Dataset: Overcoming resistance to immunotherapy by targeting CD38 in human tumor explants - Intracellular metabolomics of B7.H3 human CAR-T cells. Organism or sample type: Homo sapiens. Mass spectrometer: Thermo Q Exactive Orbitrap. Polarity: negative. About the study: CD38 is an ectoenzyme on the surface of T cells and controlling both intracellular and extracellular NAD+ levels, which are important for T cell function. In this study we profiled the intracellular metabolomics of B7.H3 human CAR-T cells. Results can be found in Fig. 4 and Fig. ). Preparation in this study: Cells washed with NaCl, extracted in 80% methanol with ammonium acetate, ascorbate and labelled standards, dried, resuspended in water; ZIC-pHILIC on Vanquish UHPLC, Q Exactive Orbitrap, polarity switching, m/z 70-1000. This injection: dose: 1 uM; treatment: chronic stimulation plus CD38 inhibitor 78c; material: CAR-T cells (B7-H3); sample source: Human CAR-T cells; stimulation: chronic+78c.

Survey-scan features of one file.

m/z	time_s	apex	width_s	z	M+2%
145.052	370	5.5e5	5	-	-
121.052	370	5.0e5	5	-	-
148.051	370	3.6e5	5	-	-
171.067	370	3.4e5	5	-	-
289.037	370	2.8e5	26	-	-
133.052	370	2.7e5	5	-	-
355.051	370	2.6e5	37	-	-
118.041	370	2.6e5	5	-	-
159.067	370	2.5e5	5	-	-
147.067	370	1.9e5	6	-	-
226.996	374	6.2e5	31	-	-
112.988	374	4.9e5	16	-	-
204.970	374	3.8e5	37	-	-
177.040	374	2.4e5	19	-	-
102.019	374	2.1e5	57	-	-
142.998	375	1.2e6	8	-	-
99.009	375	9.8e5	85	1	-
203.082	375	7.4e5	19	1	-
347.025	375	6.2e5	30	-	-
236.004	379	6.4e5	20	-	-
101.024	380	1.0e6	19	-	-
148.043	380	4.1e5	20	-	-
156.053	380	1.6e5	19	-	-
173.001	382	4.0e5	15	-	-
155.001	384	1.2e6	43	-	-
257.986	384	3.6e5	15	-	-
112.988	386	4.0e5	26	-	-
246.981	386	2.5e5	43	-	-
181.009	387	2.4e5	34	-	-
255.012	387	1.7e5	17	-	-
141.017	388	1.3e6	28	-	-
367.040	388	3.8e5	26	-	-
99.006	389	5.3e5	40	-	-
213.088	390	5.5e5	13	-	-
127.003	390	4.0e5	10	-	-
243.062	391	1.4e6	8	1	-
135.056	391	1.3e6	5	-	-
320.062	391	1.2e6	7	1	-
302.051	391	8.3e5	7	-	-
307.066	391	7.4e5	10	1	-
279.059	391	4.6e5	6	-	-
270.101	391	4.0e5	33	-	-
237.091	391	2.4e5	8	-	-
285.072	391	2.3e5	13	-	-
517.141	391	2.2e5	5	-	-
117.019	393	1.3e6	8	-	-
201.088	393	1.3e6	16	1	-
323.061	393	1.2e6	17	1	-
150.017	393	1.1e6	7	-	-
134.049	393	9.8e5	7	-	-
447.089	393	9.6e5	7	1	-
369.007	393	8.0e5	10	-	-
271.056	393	6.2e5	8	-	-
83.014	393	6.2e5	20	-	-
324.033	393	5.9e5	6	-	-
170.009	393	5.3e5	6	-	-
140.035	393	5.1e5	9	-	-
270.073	393	4.3e5	7	-	-
547.152	393	3.3e5	7	-	-
129.032	393	3.0e5	7	-	-
284.088	393	2.8e5	7	-	-
169.014	393	2.5e5	70	-	-
198.088	393	2.5e5	6	-	-
529.141	393	2.3e5	7	-	-
344.025	393	2.2e5	6	-	-
469.071	393	1.9e5	6	-	-
218.067	393	1.9e5	9	-	-
201.040	394	1.4e6	10	1	-
123.056	394	1.3e6	17	1	-
274.056	394	1.1e6	9	1	-
183.077	394	1.1e6	14	1	-
284.041	394	5.6e5	7	-	-
338.099	394	5.5e5	8	1	-
227.067	394	5.3e5	9	-	-
245.030	394	4.7e5	98	-	-
212.056	394	4.1e5	17	-	-
73.029	394	4.1e5	17	-	-
194.991	394	4.0e5	24	-	-
125.035	394	3.8e5	9	-	-
181.062	394	3.5e5	10	-	-
126.019	394	3.4e5	42	-	-
184.025	394	3.3e5	9	-	-
213.040	394	3.2e5	9	-	-
167.046	394	3.2e5	16	-	-
100.040	394	3.1e5	13	-	-
154.051	394	3.1e5	9	-	-
199.072	394	3.1e5	7	-	-
300.035	394	2.7e5	21	-	-
301.056	394	2.4e5	8	-	-
147.056	394	2.2e5	14	-	-
269.077	394	2.2e5	7	-	-
363.020	394	2.2e5	15	-	-
463.084	394	2.1e5	15	-	-
240.051	394	2.1e5	8	-	-
301.067	394	2.0e5	15	-	-
383.073	394	2.0e5	13	-	-
445.074	394	2.0e5	8	-	-
212.067	394	1.9e5	6	-	-
227.019	394	1.8e5	21	-	-
150.043	394	1.8e5	14	-	-
216.051	394	1.8e5	10	-	-
152.059	394	1.7e5	7	-	-
133.040	394	1.7e5	9	-	-
272.077	394	1.7e5	6	-	-
215.056	394	1.6e5	13	-	-
285.025	395	1.3e6	10	1	-
317.051	395	1.1e6	8	1	-
214.035	395	1.1e6	7	-	-
255.062	395	1.0e6	16	1	-
211.024	395	8.1e5	10	-	-
156.030	395	8.1e5	12	-	-
331.067	395	7.5e5	12	-	-
263.040	395	5.9e5	9	-	-
303.053	395	5.1e5	6	-	-
202.072	395	4.4e5	9	-	-
247.045	395	3.9e5	15	-	-
170.993	395	3.5e5	20	-	-
343.028	395	3.3e5	6	-	-
257.030	395	3.2e5	19	-	-
210.040	395	3.1e5	15	-	-
407.073	395	2.9e5	10	-	-
172.061	395	2.9e5	10	-	-
141.006	395	2.6e5	8	-	-
184.061	395	2.5e5	9	-	-
136.040	395	2.5e5	12	-	-
254.030	395	2.5e5	9	-	-
387.057	395	2.5e5	10	-	-
377.072	395	2.3e5	20	-	-
244.046	395	2.2e5	45	-	-
328.067	395	2.2e5	10	-	-
235.045	395	2.1e5	28	-	-
272.041	395	2.0e5	13	-	-
356.110	395	2.0e5	23	-	-
315.072	395	1.9e5	9	-	-
443.046	395	1.9e5	7	-	-
277.044	395	1.8e5	15	-	-
137.024	395	1.8e5	41	-	-
124.040	395	1.7e5	36	-	-
376.099	395	1.6e5	15	-	-
355.078	395	1.6e5	10	-	-
251.003	396	7.0e5	8	-	-
88.988	396	6.2e5	20	-	-
321.046	396	3.7e5	9	-	-
139.051	396	3.2e5	16	-	-
347.042	396	3.1e5	8	-	-
262.064	396	2.2e5	10	-	-
329.032	396	1.7e5	5	-	-
333.046	396	1.7e5	12	-	-
250.007	396	1.6e5	8	-	-
417.067	397	7.8e5	10	1	-
140.986	397	6.5e5	8	-	-
265.046	397	5.4e5	13	-	-
203.019	397	4.8e5	9	-	-
110.024	397	4.6e5	16	-	-
143.035	397	3.2e5	9	-	-
303.035	397	3.0e5	12	-	-
114.019	397	2.3e5	51	-	-
127.003	398	1.1e6	14	-	-
113.024	398	7.6e5	10	-	-
185.009	398	3.3e5	10	-	-
373.041	398	2.3e5	10	-	-
294.903	398	1.8e5	64	-	-
326.088	398	1.6e5	14	-	-
182.093	399	1.0e6	14	-	-
254.078	399	8.3e5	15	-	-
215.019	399	7.1e5	9	1	-
329.051	399	6.4e5	15	1	-
121.040	399	2.5e5	26	-	-
157.014	399	2.2e5	14	-	-
438.088	399	1.9e5	12	-	-
116.983	399	1.8e5	23	-	-
465.099	401	7.4e5	16	1	-
273.025	401	3.4e5	12	-	-
389.072	401	3.4e5	15	-	-
446.105	401	3.1e5	13	-	-
144.030	401	3.1e5	23	-	-
146.046	402	1.0e6	10	-	-
154.998	403	5.4e5	14	-	-
169.014	403	5.0e5	16	-	-
276.060	403	3.7e5	12	-	-
148.051	403	2.4e5	17	-	-
163.061	403	1.9e5	18	-	-
199.024	404	5.3e5	20	-	-
124.991	404	4.1e5	8	-	-
385.088	404	2.0e5	79	-	-
142.014	405	1.4e6	15	1	-
126.905	405	1.2e6	8	-	-
286.056	405	5.1e5	14	-	-
124.004	405	2.8e5	19	-	-
221.066	405	2.2e5	26	-	-
188.939	405	2.1e5	76	-	-
186.017	405	1.8e5	10	-	-
382.062	405	1.6e5	10	-	-
154.014	406	7.4e5	19	-	-
118.051	406	3.4e5	10	-	-
122.967	406	3.1e5	100	-	-
425.083	406	3.1e5	23	1	-
318.932	406	1.8e5	7	-	-
277.056	411	1.4e6	15	1	-
381.030	411	7.0e5	20	1	-
